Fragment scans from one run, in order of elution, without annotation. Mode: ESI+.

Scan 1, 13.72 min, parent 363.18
299.2027 9
301.1062 5
303.3258 5
317.1915 12
318.1132 4
319.0761 6
327.1427 17
331.0101 4
344.1457 12
345.0493 100
346.1272 7

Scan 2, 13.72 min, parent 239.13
137.0352 4
153.1500 4
163.0601 4
179.0351 11
193.0475 10
197.0008 9
203.0450 8
211.0328 7
220.9673 100
222.0271 3

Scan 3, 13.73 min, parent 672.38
261.0255 4
305.2392 14
349.1858 37
367.1354 4
432.9783 5
477.1942 19
498.2651 4
508.3055 8
521.4193 8
545.1697 5
565.2410 4
569.9466 4
593.4164 5
594.5890 5
609.2515 100
611.9785 3
618.3986 4
627.1083 11
628.2325 6
629.1962 7
636.1522 16
637.0491 10
641.6106 11
653.1804 4
654.1389 88
655.2672 29
662.6423 5
663.1591 5

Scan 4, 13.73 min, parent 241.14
180.9689 8
182.9989 5
195.0435 13
195.9592 5
199.1790 8
205.1075 9
213.0483 10
223.0426 100
224.0369 10

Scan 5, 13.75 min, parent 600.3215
239.2683 4
261.1860 4
305.1727 3
349.1801 18
389.2249 13
455.0893 8
564.2283 13
565.1988 82
582.1923 38
583.1324 100

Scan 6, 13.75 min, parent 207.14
82.8772 5
94.8785 3
123.0113 28
147.0375 6
149.0540 7
150.8947 12
161.0831 10
165.0091 19
171.0755 20
179.0639 7
189.0387 100

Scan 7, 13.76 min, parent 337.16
209.2108 3
263.0244 3
265.1300 3
273.1735 4
275.0352 3
277.0134 5
282.9975 5
291.1449 20
291.9802 4
293.1353 5
295.0841 3
301.1107 18
309.0098 5
318.2609 9
319.0761 100
320.1648 9

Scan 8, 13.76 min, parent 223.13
118.9405 3
137.1075 4
139.1037 6
149.1859 4
152.9206 4
159.0784 4
163.0552 19
164.8971 6
167.0379 4
176.9821 21
178.9418 5
181.0430 12
187.0451 5
190.9942 3
195.0675 15
205.0309 100

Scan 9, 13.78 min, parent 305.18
217.0941 4
219.0709 5
227.1223 4
231.0986 4
241.1467 5
243.0575 5
245.0091 15
258.1685 3
259.0840 18
261.0733 5
263.1841 4
269.0914 18
273.2145 3
277.1816 8
286.1157 6
287.0995 100
288.1321 12

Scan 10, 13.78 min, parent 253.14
106.9408 5
124.9863 8
149.1227 4
192.9737 10
194.9622 4
197.0802 5
207.0281 14
209.1241 6
211.0326 6
216.9776 11
221.1568 4
225.1353 7
234.1255 5
235.1251 100
236.0854 5

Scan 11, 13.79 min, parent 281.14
207.0271 4
217.1864 5
219.2353 4
221.0786 6
223.0676 3
235.0806 15
237.0152 4
239.1278 4
245.1242 11
249.0452 4
253.1568 7
263.0947 100

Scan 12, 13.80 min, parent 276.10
146.1676 3
176.0259 4
186.0062 5
190.1438 3
202.1318 3
204.1837 15
205.0735 9
216.1007 5
217.0383 3
218.2532 9
220.2039 4
230.1324 15
231.0981 6
232.2050 6
233.2366 14
234.0986 8
240.2121 9
244.1808 5
248.0822 14
257.1619 4
258.0681 100
259.0157 14
261.1733 5

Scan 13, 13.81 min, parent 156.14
73.8866 100
109.9536 7
113.9876 19
128.1117 4
137.9465 16

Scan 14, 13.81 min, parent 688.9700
305.1881 7
393.0667 14
436.7306 6
437.2908 6
477.1958 12
534.3237 6
542.2476 7
565.5887 6
608.0332 5
609.3744 14
625.2162 6
627.3210 5
634.2272 11
635.1700 7
643.4003 7
644.3616 11
645.5889 9
647.7947 6
651.9678 10
652.5156 10
653.2149 76
654.1548 7
658.5031 7
660.0103 7
666.7729 5
670.1385 87
671.1190 100
680.3147 7

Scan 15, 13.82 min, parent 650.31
327.1513 7
328.0267 6
345.1887 40
346.0759 10
455.1712 10
469.0842 5
473.2087 23
474.1862 15
483.6740 5
503.2170 29
504.1542 16
517.3582 5
520.6755 4
521.1788 66
522.3254 38
523.1691 8
561.2460 17
562.3093 9
588.2007 9
604.0375 7
606.5049 8
614.1429 17
615.0457 10
618.4337 5
619.9020 6
631.2451 7
632.0671 100
633.0571 19

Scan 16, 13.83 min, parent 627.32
261.0642 4
305.2678 6
323.0936 6
349.0934 3
464.7373 4
477.1573 4
499.2013 6
521.3476 4
547.0606 3
549.2062 3
565.1667 7
573.2859 6
581.2066 4
582.9702 14
591.1940 12
592.1648 5
595.2812 5
608.3433 4
609.1790 100
610.1765 13
617.5655 3

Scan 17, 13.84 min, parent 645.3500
218.1490 3
293.0471 4
305.0313 4
306.0890 4
323.1036 7
324.0410 5
349.2635 3
367.3973 5
459.2133 5
478.0196 4
499.1607 4
500.1142 3
527.1677 4
565.3538 6
566.2587 6
590.8232 7
591.6588 4
599.3129 7
601.3136 11
609.1907 35
610.2460 61
613.3765 10
613.9382 6
618.2886 6
626.5248 14
627.2822 100
628.1378 73
636.0434 4

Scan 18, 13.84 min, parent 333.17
214.9751 3
269.1632 8
273.0769 9
287.1629 19
288.1616 5
289.1918 6
291.0614 3
297.0874 15
305.0815 6
315.0919 100
316.0744 6

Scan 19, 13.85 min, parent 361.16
283.0674 5
297.0177 7
299.1578 4
301.0980 6
315.0957 20
316.3528 4
317.1584 7
325.0794 13
333.1038 6
342.1710 10
343.1096 100
344.1879 7

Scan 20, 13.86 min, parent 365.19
202.2055 4
230.1480 6
231.0790 7
301.0027 8
303.1980 4
305.1206 9
311.1076 4
319.0190 16
320.0312 7
321.0648 5
329.0549 23
329.9293 3
333.1763 5
337.1372 7
346.1493 12
347.0317 100
348.0270 11

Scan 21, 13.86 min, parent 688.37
305.1465 5
329.2200 3
393.0905 19
410.9236 6
448.1005 5
532.8101 4
542.6392 4
543.2386 10
561.2047 4
565.2777 12
592.2872 3
596.2458 5
635.2979 5
644.1832 22
645.3602 5
652.1525 6
653.2028 52
669.3687 12
670.1865 100
671.1119 36

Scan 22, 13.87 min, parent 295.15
220.9056 8
230.9478 6
235.0529 6
237.1863 4
249.0801 16
249.9034 4
252.9208 4
259.0317 17
262.9451 4
265.0993 6
267.1400 11
276.1192 8
277.0121 100
278.1086 8

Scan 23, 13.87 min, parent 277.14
149.0859 3
161.0721 3
199.1836 4
203.0169 7
213.1705 4
217.1358 12
219.1143 4
221.2146 3
231.0392 14
232.0831 4
233.1134 3
235.1696 12
241.0048 8
249.1573 9
259.0680 100
260.1668 5

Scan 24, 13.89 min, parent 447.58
302.1736 3
341.1302 4
375.4237 7
383.0620 8
384.2592 3
385.1374 4
401.1719 12
402.2162 4
403.1066 8
404.1052 5
411.0803 18
411.9999 7
418.9368 4
419.9347 3
429.0104 100
430.1502 30
430.9968 3

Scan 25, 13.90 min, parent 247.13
147.0180 5
167.0541 4
169.0913 4
177.0359 4
183.0799 7
187.0349 12
189.0802 70
191.0428 13
201.0098 22
202.1640 6
203.1768 4
205.0796 12
211.1607 9
219.0707 21
229.0451 100
230.0961 8

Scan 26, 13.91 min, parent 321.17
230.9866 3
242.9030 3
247.0059 3
257.0345 6
259.0175 4
261.2305 8
263.0697 3
267.0935 3
275.0633 15
276.1883 6
276.9911 5
285.1296 20
289.0436 3
293.1164 6
303.0504 100
303.9609 4
321.1727 5

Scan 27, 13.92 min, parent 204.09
125.9671 57
138.0575 8
144.0897 7
161.0782 3
162.0863 6
167.9670 37
176.0113 7
185.9852 100

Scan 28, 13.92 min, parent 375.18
297.1904 3
300.1311 3
311.1856 8
313.2379 6
315.1032 8
328.9987 13
331.0983 10
339.0329 16
342.9821 4
347.0621 10
356.1742 19
357.1263 100
358.0108 10

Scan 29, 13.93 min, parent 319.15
231.1626 5
241.0812 3
245.1464 3
255.1818 4
259.1932 5
260.8146 3
273.1136 10
275.1316 4
277.1924 3
283.1077 13
286.9789 3
291.1664 5
301.0904 100
302.0225 3

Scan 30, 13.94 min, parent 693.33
330.9895 5
345.1421 15
371.1145 7
389.2252 24
432.2519 4
499.0169 7
510.9918 6
517.1650 38
518.0505 6
538.2871 6
547.3206 39
565.2288 68
603.0526 5
605.4708 30
613.0425 5
621.2267 7
639.3375 9
643.4554 5
648.5403 4
649.3071 10
657.1132 20
661.2045 8
662.5968 7
663.3758 18
675.1675 100
675.9202 25
680.1057 7
684.1306 8

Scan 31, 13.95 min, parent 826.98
442.3164 7
488.1707 7
499.2448 7
572.6942 11
574.2165 11
583.5503 7
591.0215 8
613.0971 11
620.1298 7
656.3643 9
674.1819 11
675.1328 8
700.5848 9
738.5306 7
744.2675 10
744.9150 7
763.8355 11
764.5725 16
773.0297 7
776.5088 11
782.4963 16
783.3484 13
790.3494 33
791.0931 20
808.0332 82
809.2303 100
817.8429 9
818.4111 15

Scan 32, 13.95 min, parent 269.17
194.9884 4
196.9934 4
201.1392 4
208.9911 11
213.1880 3
215.2453 5
223.0606 13
225.1366 5
227.0485 5
233.0302 25
237.0211 8
241.1706 8
251.0471 100
251.9640 8

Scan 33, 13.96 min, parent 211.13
149.0505 5
150.9878 9
154.9895 4
167.0671 5
168.9272 20
175.1447 5
183.0793 8
190.2345 3
192.9473 100
193.9857 5
196.1390 3

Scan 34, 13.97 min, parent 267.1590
203.0368 4
205.0209 3
207.1795 5
209.0373 4
211.0064 4
221.0912 13
223.1169 3
225.1003 6
231.0882 10
239.0462 6
249.0506 100

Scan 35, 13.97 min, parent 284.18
210.1507 20
224.1690 3
238.1075 9
239.0990 100
240.0301 5
248.1383 10
252.0808 6
265.3045 3
266.1022 46
267.0696 19

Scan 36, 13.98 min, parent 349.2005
261.0500 3
285.0545 9
287.2687 5
289.1917 7
295.1254 4
303.0753 14
304.0786 3
313.1141 15
317.0517 3
331.0106 100
332.0884 5

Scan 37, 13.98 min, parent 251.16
163.0252 4
177.1072 4
187.0746 4
190.9916 9
193.0667 6
205.0392 15
209.0152 8
215.1534 10
223.0726 7
233.0193 100
234.1033 4

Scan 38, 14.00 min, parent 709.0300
371.1299 8
395.3083 5
430.0591 4
582.2283 6
585.8668 6
611.3427 6
621.5532 4
628.0914 8
641.3185 14
645.2031 10
654.8101 5
659.8400 7
663.2889 7
664.1517 5
664.9628 13
666.0540 4
668.3659 11
671.4185 7
672.3246 21
673.1370 38
673.9961 9
676.3048 7
690.1981 81
690.9700 100
691.5667 55
692.4767 9
694.5746 6
700.7216 10

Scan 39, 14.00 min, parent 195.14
101.0396 4
113.0983 6
120.9366 9
125.0148 4
132.9872 5
135.0282 12
136.1082 4
137.1147 5
138.0661 7
139.0060 6
149.1527 19
150.0004 3
150.9831 5
153.0466 18
159.1452 17
167.1088 6
176.9849 100
177.9617 5

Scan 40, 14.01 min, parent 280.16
145.9248 3
169.0135 4
170.0844 9
188.2261 14
198.1113 4
205.9696 5
216.1399 8
220.1350 11
221.1606 6
234.0723 14
235.0762 4
237.9217 3
244.1675 4
248.2373 4
250.0270 3
252.0072 12
261.2143 4
262.0232 100
263.0334 23

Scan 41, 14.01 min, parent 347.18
174.1483 3
214.0090 6
247.1563 3
265.1280 4
283.1047 7
285.0688 4
287.0653 7
301.0270 15
303.0796 12
311.0966 14
319.1698 7
329.0582 100

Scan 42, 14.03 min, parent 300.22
103.9870 4
166.0872 3
173.9606 5
226.1663 40
240.1904 100
255.0667 4
264.0636 3
272.0826 3
282.1263 31
282.9772 13
300.2193 4

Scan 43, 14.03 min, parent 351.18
287.0664 7
289.1059 4
291.1913 8
295.1427 4
305.0954 18
306.0947 4
307.1407 7
315.1583 20
323.1914 3
332.3400 11
333.0521 100
334.1656 9

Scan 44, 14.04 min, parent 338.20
229.1503 4
274.2150 4
276.1838 4
277.0648 3
278.1593 5
280.3499 4
292.0536 17
293.0672 22
296.3001 5
301.2992 4
302.1062 16
302.9301 11
306.0054 3
309.9912 4
310.6960 5
319.2757 10
320.0774 100
321.0714 59

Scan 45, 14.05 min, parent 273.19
138.0670 4
146.0008 4
146.9464 3
162.0872 6
212.1451 22
213.1208 100
227.1181 10
229.0833 3
231.0926 3
237.1157 3
245.0656 6
255.0199 30

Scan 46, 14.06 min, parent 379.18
315.1350 6
317.1510 5
319.0548 4
325.3829 4
333.0363 11
334.1811 13
335.2174 6
343.0669 20
360.1370 7
361.1047 100
362.1853 7

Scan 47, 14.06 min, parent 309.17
230.9570 3
245.1317 6
248.9468 6
251.1319 4
260.8441 4
263.0578 20
264.1156 6
265.1176 5
267.1272 4
273.0725 16
276.9670 5
281.0911 6
289.9181 4
291.0779 100
291.9979 8

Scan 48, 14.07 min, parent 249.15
161.1285 4
185.0655 4
189.0651 11
193.1532 3
203.0899 19
205.1326 5
213.1092 9
221.1315 9
231.0200 100
232.0699 3

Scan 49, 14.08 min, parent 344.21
148.0220 7
212.0205 3
218.0326 5
284.1423 100
298.1223 26
299.0499 6
326.1694 12
327.0364 4

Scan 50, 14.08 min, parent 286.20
176.1928 5
181.0402 3
194.0596 3
198.7922 4
208.1842 3
213.1008 4
213.8782 3
222.2388 3
223.0997 3
224.2055 4
226.0669 100
226.9335 12
229.1884 4
239.1483 3
240.1951 16
241.1497 16
242.2669 4
250.0838 4
251.1066 8
254.0389 5
258.1303 10
265.2314 5
268.1119 76
268.9939 46
271.0822 5

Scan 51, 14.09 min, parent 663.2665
257.0121 4
373.2483 21
385.4045 3
510.3227 8
535.4240 3
587.3997 7
596.1423 3
600.1338 4
601.2844 4
609.0037 6
613.2177 16
617.3608 7
618.5948 4
619.3792 5
626.3782 6
627.1854 34
628.5278 3
631.1879 88
636.1174 3
644.3116 10
645.1769 100
646.0771 13
654.3347 5

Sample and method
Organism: Spheciospongia vesparium
MS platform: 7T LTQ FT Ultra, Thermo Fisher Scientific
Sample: setting: near-shore hard bottom reef; material: seawater dissolved organic matter extract; method: reverse phase LC, positive ESI, FT-ICR; treatment: exhalent seawater
Study: MetaboLights MTBLS281 - GNPS Sponge exhalent seawater contains a unique chemical profile of dissolved organic matter
Accession: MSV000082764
